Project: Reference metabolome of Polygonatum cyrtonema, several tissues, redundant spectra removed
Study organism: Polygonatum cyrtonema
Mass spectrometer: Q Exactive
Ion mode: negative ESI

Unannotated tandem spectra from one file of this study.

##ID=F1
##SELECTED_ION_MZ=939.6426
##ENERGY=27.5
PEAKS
[939.642,1000] [903.665,28] [71.012,11] [83.049,11] [763.218,9]
[81.033,7] [104.135,7] [133.119,7] [256.972,7] [713.572,7]
[110.007,6] [125.007,6] [178.816,6] [183.869,6]
$$$$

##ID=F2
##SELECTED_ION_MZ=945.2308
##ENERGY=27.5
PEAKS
[163.039,1000] [119.049,875] [111.008,522] [205.035,392] [169.013,234]
[300.027,199] [593.151,176] [173.008,144] [143.034,124] [271.025,91]
[72.992,87] [154.998,86] [255.030,44] [97.028,43]
$$$$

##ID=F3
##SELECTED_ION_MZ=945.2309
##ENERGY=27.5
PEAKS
[163.039,1000] [119.049,676] [169.013,191] [111.008,118] [143.034,117]
[593.152,91] [285.041,51] [73.028,50] [97.028,49] [164.043,39]
[284.033,37]
$$$$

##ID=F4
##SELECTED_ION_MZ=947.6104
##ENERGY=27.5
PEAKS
[255.233,1000] [452.278,855] [78.958,199] [196.037,92] [453.281,89]
[256.236,78] [140.011,54]
$$$$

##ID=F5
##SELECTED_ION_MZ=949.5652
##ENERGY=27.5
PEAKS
[152.995,1000] [78.958,564] [433.236,342] [96.968,69] [434.239,42]
[171.005,39]
$$$$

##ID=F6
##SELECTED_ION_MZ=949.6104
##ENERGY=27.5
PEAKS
[295.228,1000] [397.135,628] [255.233,352] [415.146,182] [71.013,148]
[195.139,141] [277.217,138] [89.023,131] [101.023,117] [296.231,86]
[235.082,60] [113.023,58] [653.375,55] [125.023,50]
$$$$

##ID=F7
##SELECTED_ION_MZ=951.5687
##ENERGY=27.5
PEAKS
[293.212,1000] [277.217,464] [397.135,383] [71.013,136] [415.146,122]
[275.201,110] [89.023,101] [101.023,101] [294.216,79] [113.023,68]
[235.082,47] [125.023,44] [195.139,43] [161.045,39]
$$$$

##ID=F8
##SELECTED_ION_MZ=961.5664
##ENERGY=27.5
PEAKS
[277.217,1000] [445.236,545] [78.958,87] [278.221,84] [446.239,65]
[110.984,47] [185.021,45] [167.011,39]
$$$$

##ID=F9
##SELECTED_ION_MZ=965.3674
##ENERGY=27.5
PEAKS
[771.289,1000] [803.315,616] [753.279,248] [772.291,199] [134.060,171]
[285.124,164] [804.318,142] [213.103,121] [71.013,112] [845.319,82]
[89.023,81] [340.146,72] [400.163,59] [101.023,58]
$$$$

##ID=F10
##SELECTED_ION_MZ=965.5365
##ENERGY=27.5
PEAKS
[255.233,1000] [483.272,786] [481.257,749] [152.995,458] [245.043,416]
[78.958,320] [253.217,201] [482.261,134] [171.006,96] [484.275,82]
[256.236,77] [227.032,49]
$$$$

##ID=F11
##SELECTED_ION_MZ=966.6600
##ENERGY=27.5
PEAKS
[966.661,1000] [906.675,259] [905.672,101] [805.328,46] [70.087,38]
[83.049,37] [226.164,23] [453.335,23] [904.669,22] [907.686,22]
[773.304,19] [225.161,18] [81.033,15] [71.013,13]
$$$$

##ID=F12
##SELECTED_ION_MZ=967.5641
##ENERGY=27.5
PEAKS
[309.207,1000] [277.217,510] [397.135,474] [291.197,242] [71.013,203]
[101.023,168] [415.146,153] [89.023,141] [113.023,95] [310.211,72]
[195.139,68] [97.028,66] [197.118,64] [161.045,60]
$$$$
